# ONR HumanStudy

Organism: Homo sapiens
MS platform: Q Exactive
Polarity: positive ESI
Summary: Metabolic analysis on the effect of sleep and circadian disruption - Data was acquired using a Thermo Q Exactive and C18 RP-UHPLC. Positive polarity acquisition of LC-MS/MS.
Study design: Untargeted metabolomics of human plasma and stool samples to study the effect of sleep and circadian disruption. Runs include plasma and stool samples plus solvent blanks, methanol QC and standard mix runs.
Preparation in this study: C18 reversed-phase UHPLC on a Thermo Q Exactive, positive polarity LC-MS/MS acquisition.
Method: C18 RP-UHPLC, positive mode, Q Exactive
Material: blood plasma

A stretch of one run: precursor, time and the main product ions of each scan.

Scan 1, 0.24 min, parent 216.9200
80.9479/100.0%;82.9449/23.9%;90.9765/36.3%;98.9188/2.1%;160.0343/1.5%

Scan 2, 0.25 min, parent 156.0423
74.0965/17.7%;75.0998/0.8%;96.9217/1.2%;96.9684/1.3%;98.9188/1.5%;110.0712/6.5%;112.0522/1.3%;130.0629/12.0%;131.0664/0.7%;156.0420/100.0%

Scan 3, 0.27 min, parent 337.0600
80.9479/46.3%;82.9449/36.3%;90.9765/12.4%;96.9217/77.3%;132.0032/15.6%;135.0029/13.5%;203.0767/13.3%;204.0242/28.4%;279.0554/15.5%;337.0610/100.0%

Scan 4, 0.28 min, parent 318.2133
80.9479/43.5%;82.9449/8.0%;134.0188/7.3%;135.0029/24.9%;138.9065/8.5%;140.0682/9.9%;144.1019/100.0%;145.1053/9.4%;175.1189/25.1%;203.0526/29.2%

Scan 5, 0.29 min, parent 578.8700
80.9479/27.7%;96.9217/55.8%;98.9189/17.8%;112.8956/100.0%;114.8931/38.0%;150.9787/12.6%;164.9303/12.5%;403.0075/72.3%;460.9672/13.7%;462.9635/9.7%

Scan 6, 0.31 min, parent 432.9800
80.9479/7.7%;82.9449/3.2%;112.8958/2.4%;135.0028/10.8%;337.0609/16.7%;359.0432/6.7%;375.0172/2.9%;396.9985/100.0%;398.0015/12.7%;398.9983/5.3%

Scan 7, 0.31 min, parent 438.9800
62.9821/3.5%;80.9479/4.5%;135.0029/5.7%;150.9767/3.5%;154.9691/7.9%;160.0602/5.7%;199.9907/4.8%;381.0240/13.9%;403.0073/100.0%;404.0108/11.4%

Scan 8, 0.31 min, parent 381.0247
80.9478/13.5%;82.9449/13.7%;135.0029/20.8%;150.9768/9.0%;164.9300/19.3%;199.9906/52.3%;203.0526/100.0%;255.0323/15.7%;323.0194/13.6%;381.0253/91.4%

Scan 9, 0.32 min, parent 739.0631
96.9216/19.2%;112.8956/45.5%;114.8930/19.8%;199.9906/34.7%;203.0556/15.2%;315.0788/100.0%;337.0676/16.5%;353.0423/14.6%;381.0239/34.9%;403.0077/43.2%

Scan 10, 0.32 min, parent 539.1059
199.9906/5.2%;204.0244/4.3%;255.0322/2.7%;269.0478/15.5%;287.0577/6.4%;301.0389/3.3%;315.0845/2.3%;337.0635/2.9%;359.0431/100.0%;360.0466/14.1%

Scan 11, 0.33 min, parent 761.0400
112.8969/13.3%;114.8941/4.0%;203.0549/5.2%;257.0783/4.9%;315.0788/100.0%;316.0880/9.1%;331.0580/3.8%;337.0646/4.7%;353.0398/9.9%;403.0159/10.9%

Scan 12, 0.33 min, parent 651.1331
182.0422/2.5%;199.9906/1.7%;204.0245/1.5%;269.0476/6.0%;287.0579/2.9%;315.0788/100.0%;316.0822/12.2%;337.0604/1.6%;359.0433/45.2%;360.0466/5.9%

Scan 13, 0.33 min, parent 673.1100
199.9907/8.3%;204.0243/9.1%;279.0554/4.2%;315.0786/67.6%;316.0821/9.3%;337.0612/100.0%;338.0644/13.4%;381.0251/38.1%;382.0281/4.7%;673.1133/5.2%

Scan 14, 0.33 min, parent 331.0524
56.9651/4.2%;199.0784/5.2%;211.0688/3.7%;225.0544/11.5%;243.0645/11.8%;261.0755/2.6%;269.0435/7.1%;287.0540/18.7%;305.0645/6.3%;331.0526/100.0%

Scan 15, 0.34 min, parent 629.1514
132.0031/1.6%;203.0767/3.0%;204.0242/6.3%;247.0660/2.6%;279.0552/3.4%;315.0786/14.7%;316.0826/1.9%;337.0608/100.0%;338.0641/13.1%;339.0681/1.5%

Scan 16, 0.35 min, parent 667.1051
315.0439/2.5%;315.0786/58.9%;316.0878/5.0%;331.0524/14.9%;332.0620/2.6%;353.0386/2.7%;359.0486/2.3%;375.0146/100.0%;376.0179/11.5%;377.0187/4.9%

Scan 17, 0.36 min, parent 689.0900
315.0785/100.0%;316.0819/13.7%;331.0557/6.6%;337.0617/10.3%;353.0350/83.2%;354.0446/11.4%;355.0410/6.4%;359.0483/2.6%;396.9971/28.4%;398.0052/5.6%

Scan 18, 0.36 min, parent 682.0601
112.8966/1.8%;182.0448/2.7%;291.9753/2.0%;315.0266/2.9%;315.0787/100.0%;316.0825/15.4%;316.1404/1.9%;345.9872/2.0%;389.9713/4.0%;390.9853/12.1%

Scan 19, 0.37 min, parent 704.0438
176.0686/23.2%;205.0948/6.9%;315.0790/100.0%;316.0826/8.0%;337.0609/93.1%;338.0660/11.1%;346.9952/9.4%;353.0385/7.3%;412.9638/72.6%;592.3550/6.1%

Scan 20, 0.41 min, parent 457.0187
164.9323/17.0%;204.0261/8.9%;218.0792/20.9%;269.0503/6.1%;301.9977/5.3%;337.0609/50.4%;345.9884/7.1%;359.0428/100.0%;360.0495/8.6%;389.9790/18.3%

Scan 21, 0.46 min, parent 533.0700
222.0461/8.3%;236.9721/8.6%;239.0120/14.3%;264.9878/58.1%;280.0154/10.5%;324.0007/100.0%;325.0087/13.0%;367.9915/29.6%;369.0030/10.6%;369.1183/11.8%

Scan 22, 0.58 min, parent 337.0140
116.9676/20.4%;141.9996/41.0%;156.0156/21.1%;195.0275/23.2%;197.0763/48.5%;204.0242/33.4%;215.0868/88.6%;267.0444/100.0%;268.0505/22.4%;311.0340/60.3%

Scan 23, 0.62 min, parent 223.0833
113.9636/24.2%;137.9659/14.8%;141.9592/23.1%;155.9767/100.0%;156.9834/33.0%;159.9714/27.5%;176.9809/28.7%;177.9563/63.3%;199.9968/32.9%;200.9724/86.3%

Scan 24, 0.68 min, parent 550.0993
112.1006/4.5%;146.0599/15.9%;159.0935/2.8%;188.0707/100.0%;189.0739/13.7%;205.0973/37.9%;206.0996/5.8%;302.0191/10.3%;346.0100/10.3%;347.0162/5.0%

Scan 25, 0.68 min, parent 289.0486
56.9656/6.7%;174.0248/7.0%;192.0332/14.2%;215.0517/7.5%;217.0647/20.2%;235.0785/8.2%;243.0479/5.9%;261.0540/100.0%;262.0579/15.0%;279.0644/37.9%

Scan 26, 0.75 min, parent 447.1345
188.0734/16.2%;192.0349/6.1%;215.0523/5.2%;217.0669/8.7%;261.0544/100.0%;262.0622/15.4%;279.0649/42.7%;402.1176/7.8%;430.1132/4.9%;447.1374/8.6%

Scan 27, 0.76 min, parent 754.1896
112.1005/4.4%;146.0607/6.3%;188.0706/100.0%;189.0760/7.5%;205.0971/59.4%;206.1022/7.2%;302.0217/7.0%;339.1245/4.5%;346.0144/15.6%;723.4322/4.7%

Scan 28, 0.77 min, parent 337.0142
116.9671/18.5%;141.9997/39.9%;195.0268/13.3%;197.0762/63.8%;204.0269/12.3%;215.0867/85.3%;267.0445/100.0%;268.0493/9.4%;311.0332/43.8%;312.0396/9.9%

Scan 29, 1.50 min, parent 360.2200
81.0708/4.5%;102.0922/8.3%;106.0676/5.6%;115.0400/5.4%;123.1181/23.2%;128.0893/5.2%;146.0984/100.0%;234.0229/6.2%;332.3646/4.4%;360.2248/24.7%

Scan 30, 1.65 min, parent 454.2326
86.0971/9.9%;104.1084/100.0%;184.0766/81.9%;288.2251/5.6%;411.2331/29.8%;415.5110/6.4%

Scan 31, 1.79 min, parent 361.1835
75.0409/3.0%;107.0994/2.8%;112.0688/2.6%;149.0249/3.7%;196.8091/2.6%;316.9862/2.7%;361.1823/100.0%

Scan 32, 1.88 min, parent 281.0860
108.0443/43.7%;124.0870/84.4%;125.0907/34.9%;156.0113/30.1%;157.0148/30.3%;158.0067/46.6%;204.0437/63.0%;205.0470/75.3%;206.0389/100.0%;281.0864/86.4%

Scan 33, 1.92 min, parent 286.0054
163.0082/3.9%;181.0172/48.7%;183.0344/5.4%;184.0059/5.4%;199.0279/100.0%;217.0417/16.6%;244.9822/8.9%;262.9631/4.4%;262.9890/62.1%;280.9994/46.6%

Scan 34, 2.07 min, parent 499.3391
81.0705/2.4%;100.0756/23.5%;102.0913/74.1%;106.0995/2.4%;123.1184/2.8%;182.9264/2.7%;198.1490/100.0%;199.1547/11.4%;499.3381/28.7%

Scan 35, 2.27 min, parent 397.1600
361.1839/3.9%;397.1599/100.0%

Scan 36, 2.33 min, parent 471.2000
108.0456/2.6%;113.0219/0.6%;124.0409/1.2%;156.0133/0.6%;156.0789/3.9%;311.0857/3.4%;318.0684/1.2%;353.0983/1.9%;435.2210/5.5%;471.1969/100.0%

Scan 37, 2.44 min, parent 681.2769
152.0709/93.0%;224.1107/27.0%;266.1206/22.5%;267.1169/51.7%;285.1230/100.0%;286.1279/16.3%;299.1413/12.3%;411.1635/34.3%;429.1670/99.4%;430.1720/19.6%

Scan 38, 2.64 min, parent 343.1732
50.9198/1.8%;90.0396/2.4%;112.1006/12.0%;113.9465/2.4%;123.1188/2.2%;194.9424/8.1%;217.9589/3.3%;300.0277/3.9%;343.1723/100.0%

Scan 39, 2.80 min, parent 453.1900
86.0971/0.9%;122.9943/0.6%;165.9043/0.8%;184.0751/0.9%;320.9889/0.9%;417.2173/3.5%;453.1864/100.0%

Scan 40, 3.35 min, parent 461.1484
112.9921/5.7%;131.0017/11.8%;149.0133/4.0%;225.0465/5.4%;341.1055/31.7%;342.1098/9.3%;415.0901/4.4%;415.1424/100.0%;416.1464/32.4%;417.1523/4.5%

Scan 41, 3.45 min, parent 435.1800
56.9286/2.7%;84.9057/2.8%;87.0443/4.6%;89.0602/6.3%;97.0784/3.3%;107.0860/3.1%;119.0539/3.0%;303.7046/3.9%;414.5080/3.2%;435.1750/100.0%

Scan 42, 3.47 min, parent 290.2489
55.9348/21.5%;133.0648/100.0%;134.0680/11.4%;183.0139/10.4%;209.9974/10.1%;225.0431/9.0%;228.0113/8.7%;268.0023/34.4%;286.0120/10.9%;290.2488/17.7%

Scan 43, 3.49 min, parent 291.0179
55.9348/16.9%;132.0656/26.1%;133.0648/100.0%;134.0698/12.4%;160.0603/54.1%;183.0114/13.5%;223.9765/12.3%;228.0077/11.0%;268.0015/36.2%;286.0128/17.4%

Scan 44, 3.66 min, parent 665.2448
101.0239/7.1%;188.0708/100.0%;233.0918/36.2%;269.0961/13.5%;291.0987/6.8%;315.1010/58.1%;315.1382/78.3%;316.1047/14.3%;316.1421/18.4%;333.1082/23.5%

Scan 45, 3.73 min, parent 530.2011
154.9342/9.5%;172.9428/38.4%;190.9534/34.3%;195.9590/27.1%;213.9691/22.7%;407.1193/12.1%;425.1305/36.0%;426.1338/9.9%;443.1412/100.0%;444.1443/26.2%

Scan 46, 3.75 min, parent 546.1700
113.9639/100.0%;115.9654/34.6%;131.9759/33.0%;211.9310/80.6%;213.9352/31.5%;213.9693/94.4%;231.9829/38.8%;234.9499/26.0%;343.1353/68.4%;441.1110/41.0%

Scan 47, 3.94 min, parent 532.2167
154.9321/35.4%;172.9428/100.0%;190.9533/92.5%;195.9588/90.6%;213.9692/82.6%;347.1950/14.2%;427.1453/45.3%;445.1570/91.8%;446.1599/23.7%;486.1940/17.2%

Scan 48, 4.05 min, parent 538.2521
81.0707/7.3%;89.0599/19.2%;104.9947/7.5%;184.0748/6.9%;374.3471/6.8%;502.2398/10.6%;538.2516/100.0%

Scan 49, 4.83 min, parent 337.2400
57.0707/50.2%;67.0550/45.2%;69.0706/73.2%;81.0706/66.7%;83.0862/44.0%;95.0863/70.2%;121.1024/57.3%;184.0742/40.7%;315.8877/100.0%;326.3973/42.7%

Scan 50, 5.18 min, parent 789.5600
60.0811/2.2%;86.0964/12.9%;87.0997/1.5%;104.1069/4.9%;124.9998/4.7%;146.9818/1.1%;184.0733/100.0%;185.0769/13.0%;186.0778/5.1%

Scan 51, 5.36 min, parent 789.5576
60.0811/2.2%;86.0964/12.1%;87.0997/1.4%;104.1068/1.6%;124.9998/5.1%;146.9817/1.3%;184.0733/100.0%;185.0768/15.5%;186.0776/6.3%

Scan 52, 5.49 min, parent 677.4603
60.0811/2.2%;86.0964/10.7%;87.0997/1.3%;104.1068/1.3%;124.9998/4.8%;184.0733/100.0%;185.0769/12.8%;186.0777/3.6%

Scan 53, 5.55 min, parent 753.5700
81.0700/4.4%;86.0964/36.9%;125.0000/5.1%;146.9817/37.8%;184.0506/3.4%;184.0733/100.0%;570.5215/10.2%;571.5469/4.0%;694.5147/5.0%;695.5240/3.0%

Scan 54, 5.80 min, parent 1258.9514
57.0706/2.8%;81.0705/4.4%;86.0964/44.7%;95.0861/4.1%;111.1169/3.1%;121.1014/2.6%;146.9817/100.0%;184.0758/14.5%;625.5267/4.6%;808.5918/4.4%

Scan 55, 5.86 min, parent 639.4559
81.0703/2.7%;95.0860/2.7%;279.2353/2.6%;359.2164/66.4%;360.2206/13.7%;361.1904/4.0%;361.2321/86.7%;362.2358/17.7%;621.4542/2.8%;639.4561/100.0%

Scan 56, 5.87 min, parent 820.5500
71.0736/2.7%;81.0702/3.3%;86.0964/50.5%;125.0007/4.3%;146.9818/39.3%;184.0733/100.0%;185.0790/6.3%;637.4797/10.7%;638.4915/2.8%;761.4938/2.7%

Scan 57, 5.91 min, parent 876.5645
57.0705/3.0%;81.0703/3.4%;86.0963/36.6%;95.0861/4.5%;146.9817/100.0%;179.9034/2.8%;184.0752/11.4%;603.5446/2.9%;625.5262/10.6%;626.5294/5.4%

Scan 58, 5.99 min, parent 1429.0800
81.0704/3.6%;86.0964/46.2%;146.9817/100.0%;184.0753/5.4%;433.7606/3.7%;444.0066/3.6%;649.5280/14.6%;650.5291/4.9%;754.9791/3.6%;1305.0144/4.0%

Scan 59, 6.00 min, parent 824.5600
86.0963/24.0%;104.1073/2.9%;125.0013/3.8%;146.9833/17.7%;162.9569/8.8%;183.8565/2.6%;184.0734/100.0%;185.0784/3.1%;495.0963/3.6%;759.4875/3.5%

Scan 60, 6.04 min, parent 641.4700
73.0287/1.7%;89.0603/4.3%;142.1074/1.7%;315.2798/1.8%;359.2184/3.2%;361.2318/100.0%;362.2417/20.3%;395.8029/1.9%;621.5960/2.1%;641.4714/21.0%

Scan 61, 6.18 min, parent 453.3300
57.0705/12.1%;187.0369/100.0%;188.0411/7.4%;221.2304/6.1%

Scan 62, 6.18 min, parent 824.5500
60.0813/4.2%;86.0965/45.5%;123.9222/3.6%;145.0628/3.6%;146.9818/29.8%;162.9568/11.9%;184.0733/100.0%;185.0787/6.3%;202.7847/3.3%;760.8623/3.7%

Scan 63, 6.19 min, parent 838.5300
86.0964/38.3%;125.0009/3.3%;146.9820/26.9%;184.0733/100.0%;185.0796/10.8%;494.5953/3.6%;567.4868/2.7%;655.5056/15.3%;656.4871/3.2%;721.4771/2.9%

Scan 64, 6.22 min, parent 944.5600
71.0735/3.3%;86.0964/31.8%;95.0862/4.6%;146.9818/100.0%;184.0739/3.3%;428.3668/3.4%;510.9948/3.6%;625.5288/11.1%;727.0706/4.4%;808.5965/11.3%

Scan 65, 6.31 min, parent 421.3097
57.0704/2.6%;80.9483/4.1%;90.9772/5.7%;125.0206/2.9%;146.9840/2.9%;176.1973/2.9%;336.9697/3.9%;365.2533/15.3%;421.3092/100.0%

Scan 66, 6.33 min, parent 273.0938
150.1044/4.6%;273.0937/100.0%

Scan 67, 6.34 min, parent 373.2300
90.9764/83.1%;140.8849/3.3%;327.2264/100.0%;328.2364/17.8%

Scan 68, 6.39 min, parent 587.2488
109.0875/6.1%;113.0717/10.3%;208.0114/5.8%;519.2621/100.0%;520.2653/53.6%

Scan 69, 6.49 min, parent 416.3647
122.0735/2.0%;150.0674/22.2%;151.0753/100.0%;152.0817/12.7%;164.0852/3.8%;177.0934/4.7%;191.1067/27.0%;192.1128/4.4%;205.1239/1.9%;416.3647/71.5%

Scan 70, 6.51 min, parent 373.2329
70.9104/3.4%;90.9764/100.0%;103.0760/4.3%;136.8723/4.2%;174.8663/4.4%;198.2013/5.3%;226.0348/4.6%;291.3573/4.2%;327.2264/88.7%;328.2353/19.4%

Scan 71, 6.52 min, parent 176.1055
82.0527/23.4%;88.0222/12.8%;93.0450/7.7%;94.0525/20.5%;95.0601/19.2%;108.0688/10.0%;134.0712/57.9%;135.0689/13.2%;135.0791/100.0%;176.1053/51.4%

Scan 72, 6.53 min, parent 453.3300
89.0602/3.8%;90.9774/4.7%;187.0366/100.0%;188.0426/5.8%

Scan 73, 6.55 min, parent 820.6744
71.0859/3.8%;81.0709/4.5%;85.1021/3.0%;86.0965/39.0%;95.0859/3.5%;128.0667/3.6%;146.9816/47.9%;184.0732/100.0%;185.0776/3.6%

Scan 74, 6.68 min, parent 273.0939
116.0982/0.6%;118.9724/1.0%;137.9853/0.7%;150.1043/4.4%;223.8589/0.7%;233.0767/1.0%;273.0938/100.0%

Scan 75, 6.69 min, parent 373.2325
90.9766/100.0%;147.0046/3.2%;158.9644/5.4%;251.1239/3.1%;260.1787/3.4%;294.7660/3.9%;327.2262/98.5%;328.2348/17.6%;373.2371/22.1%

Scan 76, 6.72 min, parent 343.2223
90.9774/28.3%;92.9825/5.4%;243.8502/7.0%;299.1982/26.8%;343.2221/100.0%

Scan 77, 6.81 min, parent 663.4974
73.0291/7.7%;184.0740/13.0%;384.7170/7.3%;432.4452/7.7%;663.4918/100.0%

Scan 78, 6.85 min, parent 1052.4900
86.0963/35.9%;91.0577/4.3%;95.0861/4.5%;146.9819/100.0%;167.0564/5.0%;239.0984/14.9%;519.8380/4.9%;597.4962/15.5%;729.7039/4.4%;921.4154/4.4%

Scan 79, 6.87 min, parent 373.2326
90.9765/95.0%;120.8771/3.0%;264.8994/3.7%;295.7595/3.1%;327.2263/100.0%;328.2350/18.3%

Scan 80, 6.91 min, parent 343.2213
78.9847/4.4%;90.9771/19.2%;182.1251/5.8%;232.0845/4.8%;260.9922/5.5%;299.1992/26.1%;309.0793/5.8%;315.8443/6.1%;320.9370/5.4%;343.2216/100.0%

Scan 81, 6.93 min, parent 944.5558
67.0549/4.1%;81.0705/4.8%;86.0965/32.9%;95.0861/3.8%;146.9818/100.0%;625.5272/11.5%;626.5231/4.3%;749.5309/9.1%;808.5974/3.6%;809.6011/3.2%

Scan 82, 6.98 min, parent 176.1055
82.0526/43.5%;88.0222/25.9%;94.0530/16.0%;95.0602/30.0%;107.9676/7.4%;108.0687/8.9%;134.0713/53.1%;135.0792/100.0%;136.0492/9.7%;176.1077/61.4%

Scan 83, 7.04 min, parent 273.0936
90.9776/1.0%;118.9729/0.9%;150.0938/0.8%;150.1046/4.0%;162.0432/0.7%;166.1422/0.7%;233.0777/0.8%;273.0936/100.0%

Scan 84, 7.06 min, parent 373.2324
69.9224/2.2%;90.9765/81.3%;327.2261/100.0%;328.2307/28.9%;367.3678/3.0%

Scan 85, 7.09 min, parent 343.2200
56.9667/4.4%;90.9771/8.4%;91.9298/7.1%;159.1820/5.8%;192.2282/5.9%;207.9479/5.0%;299.1999/21.7%;303.1581/4.9%;343.2225/100.0%

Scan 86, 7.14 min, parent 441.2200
90.9765/100.0%;102.0718/6.4%;197.9117/5.9%;327.2262/92.1%;328.2353/27.7%;373.2336/80.4%;374.2396/11.4%

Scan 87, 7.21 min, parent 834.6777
71.0861/1.7%;86.0963/28.4%;93.0704/1.7%;95.0860/2.6%;124.9999/6.0%;146.9818/33.0%;184.0733/100.0%;185.0792/3.6%;651.5397/3.5%;834.6799/15.1%

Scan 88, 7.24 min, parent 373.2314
53.9335/2.9%;59.0497/3.2%;88.9649/3.3%;90.9765/100.0%;177.1127/4.1%;227.2261/5.1%;327.2268/91.7%;328.2361/19.3%;373.2370/26.5%

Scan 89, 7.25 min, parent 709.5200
383.1409/44.6%;439.2034/64.6%;440.2048/41.7%;495.2651/76.1%;496.2686/100.0%;497.2733/55.3%;551.3384/33.8%;552.3348/48.3%;607.4004/37.2%;608.3956/54.2%

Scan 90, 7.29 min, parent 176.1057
82.0485/10.6%;82.0533/49.5%;88.0222/27.4%;94.0533/21.2%;95.0610/13.9%;107.9677/23.4%;134.0712/53.0%;135.0038/11.6%;135.0794/100.0%;176.1073/42.8%

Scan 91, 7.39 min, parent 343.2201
89.0606/6.1%;90.9774/24.0%;107.9670/5.6%;116.8816/5.3%;299.1969/19.7%;343.2225/100.0%

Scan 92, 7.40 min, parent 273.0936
109.0768/0.7%;150.1047/3.9%;233.0788/1.2%;273.0938/100.0%

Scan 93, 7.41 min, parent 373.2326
61.0034/2.5%;80.9746/2.4%;90.9766/99.2%;143.1468/2.8%;158.9649/3.5%;261.2336/2.7%;327.2265/100.0%;328.2308/20.0%;373.2351/26.2%

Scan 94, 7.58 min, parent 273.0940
60.9518/0.7%;67.9110/0.7%;68.9488/0.7%;88.0761/0.8%;91.0406/0.7%;150.1045/4.0%;196.2031/0.8%;233.0773/1.1%;273.0937/100.0%

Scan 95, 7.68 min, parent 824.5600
71.0731/3.9%;81.0706/3.1%;86.0964/50.3%;95.0853/3.8%;104.1069/3.9%;124.9997/5.6%;146.9818/27.4%;162.9555/19.5%;184.0733/100.0%;185.0768/7.7%
